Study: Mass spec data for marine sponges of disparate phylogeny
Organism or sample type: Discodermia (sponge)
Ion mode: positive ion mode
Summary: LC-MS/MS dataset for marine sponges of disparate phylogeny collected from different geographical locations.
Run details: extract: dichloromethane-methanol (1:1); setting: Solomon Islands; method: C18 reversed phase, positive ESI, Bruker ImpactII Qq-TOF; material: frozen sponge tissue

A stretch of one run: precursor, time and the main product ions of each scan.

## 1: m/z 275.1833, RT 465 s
ProductMz	I
195.091	5
266.177	100
267.180	7
275.183	60

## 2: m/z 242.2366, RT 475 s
ProductMz	I
95.085	4
233.214	30
240.269	7
242.237	100

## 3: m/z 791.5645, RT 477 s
ProductMz	I
111.042	4
305.209	19
306.212	3
319.225	7
405.262	27
406.266	6
407.277	100
408.281	23
409.285	3

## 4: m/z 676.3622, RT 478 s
ProductMz	I
127.033	27
185.099	18
248.062	10
307.136	35
320.144	10
418.254	15
445.254	52
446.257	18
504.327	84
505.331	36
506.329	9
632.374	34
633.377	13
676.363	100

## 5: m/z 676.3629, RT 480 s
ProductMz	I
127.032	11
185.098	7
307.135	19
320.143	4
418.252	7
445.252	28
446.256	8
461.306	4
504.326	58
505.329	19
506.327	4
632.373	26
633.377	10
676.363	100

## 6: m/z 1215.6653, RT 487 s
ProductMz	I
190.107	4
398.229	100
399.232	20
400.235	3
506.324	18
507.326	5
586.290	2
991.543	4
992.542	3
1009.552	22
1010.556	12
1011.561	4
1215.667	35

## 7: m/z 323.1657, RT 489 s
ProductMz	I
95.086	64
109.102	52
128.070	61
140.070	97
166.087	100
321.327	60

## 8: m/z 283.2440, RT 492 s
ProductMz	I
106.066	10
272.237	12
281.226	12
281.726	7
283.245	100

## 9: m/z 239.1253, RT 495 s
ProductMz	I
239.125	100

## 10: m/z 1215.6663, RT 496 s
ProductMz	I
190.108	5
398.229	100
399.232	20
400.234	3
506.323	15
507.326	5
586.289	3
991.542	5
992.531	8
993.531	4
1009.552	44
1010.556	23
1011.557	8
1215.667	73

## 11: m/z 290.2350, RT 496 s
ProductMz	I
106.066	4
166.145	3
271.242	4
272.239	10
288.290	10
290.235	100

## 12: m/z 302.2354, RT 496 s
ProductMz	I
79.054	2
91.054	3
93.058	3
93.070	3
94.065	2
95.085	3
106.066	3
115.076	3
129.091	5
178.146	2
233.151	2
296.238	4
300.327	2
302.235	100
